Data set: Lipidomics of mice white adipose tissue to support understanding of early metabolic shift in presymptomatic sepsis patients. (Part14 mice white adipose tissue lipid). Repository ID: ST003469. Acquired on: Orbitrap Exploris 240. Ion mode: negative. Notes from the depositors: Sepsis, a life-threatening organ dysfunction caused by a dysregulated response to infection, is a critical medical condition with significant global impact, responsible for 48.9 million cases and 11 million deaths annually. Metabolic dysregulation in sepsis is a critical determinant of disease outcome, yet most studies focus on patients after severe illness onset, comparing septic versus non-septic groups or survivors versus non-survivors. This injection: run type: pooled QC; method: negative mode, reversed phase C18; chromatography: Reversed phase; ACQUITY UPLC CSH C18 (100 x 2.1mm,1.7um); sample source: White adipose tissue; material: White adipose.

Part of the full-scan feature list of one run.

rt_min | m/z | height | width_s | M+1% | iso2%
10.57 | 202.079 | 7.2e6 | 12 | - | -
10.57 | 1042.242 | 6.2e6 | 14 | 85 | -
10.57 | 1051.249 | 4.5e6 | 12 | 88 | 78
10.61 | 766.539 | 1.6e7 | 10 | 48 | 14
10.61 | 1019.222 | 7.1e6 | 14 | 53 | -
10.61 | 225.025 | 5.7e6 | 11 | - | -
10.61 | 1044.241 | 5.6e6 | 15 | 51 | -
10.66 | 1096.217 | 6.6e6 | 28 | - | -
10.68 | 595.101 | 6.7e6 | 9 | 54 | 38
10.69 | 1095.216 | 7.4e6 | 27 | - | -
10.69 | 1098.215 | 3.9e6 | 28 | 57 | -
10.74 | 1097.215 | 6.2e6 | 29 | - | -
10.74 | 1114.141 | 4.6e6 | 25 | 94 | -
10.75 | 1116.139 | 5.4e6 | 23 | 69 | 48
10.76 | 893.155 | 6.5e6 | 10 | 85 | 73
10.76 | 965.195 | 5.7e6 | 12 | 97 | -
10.77 | 1104.111 | 3.8e6 | 32 | - | -
10.78 | 1106.110 | 5.5e6 | 32 | 75 | -
11.05 | 953.122 | 4.2e6 | 11 | 83 | 80
11.07 | 742.539 | 6.3e6 | 11 | 46 | -
11.08 | 1071.167 | 5.8e6 | 10 | 100 | 94
11.26 | 1025.162 | 1.1e7 | 23 | 96 | 95
11.49 | 743.139 | 8.1e6 | 10 | 70 | 58
11.50 | 988.046 | 4.0e6 | 13 | 67 | 57
12.09 | 750.544 | 4.2e6 | 13 | 48 | 13
12.20 | 1011.200 | 1.0e7 | 11 | 94 | 89
12.28 | 1026.162 | 6.0e6 | 13 | 93 | -
12.29 | 1025.162 | 5.7e6 | 13 | - | -
12.63 | 1035.230 | 5.8e6 | 16 | 86 | -
12.63 | 1044.126 | 3.9e6 | 18 | - | -
12.66 | 1025.162 | 7.6e6 | 10 | 97 | 95
12.68 | 1046.124 | 5.1e6 | 18 | - | -
12.68 | 1054.156 | 4.3e6 | 16 | 83 | 106
12.74 | 832.607 | 6.0e6 | 15 | 50 | -
12.85 | 1015.198 | 6.2e6 | 13 | - | -
12.87 | 1003.170 | 5.6e6 | 13 | 69 | 48
12.87 | 1079.188 | 5.3e6 | 16 | - | -
12.87 | 1001.172 | 4.9e6 | 13 | 92 | -
12.88 | 1011.200 | 2.1e7 | 14 | 93 | 86
12.88 | 1102.087 | 6.4e6 | 13 | 68 | 48
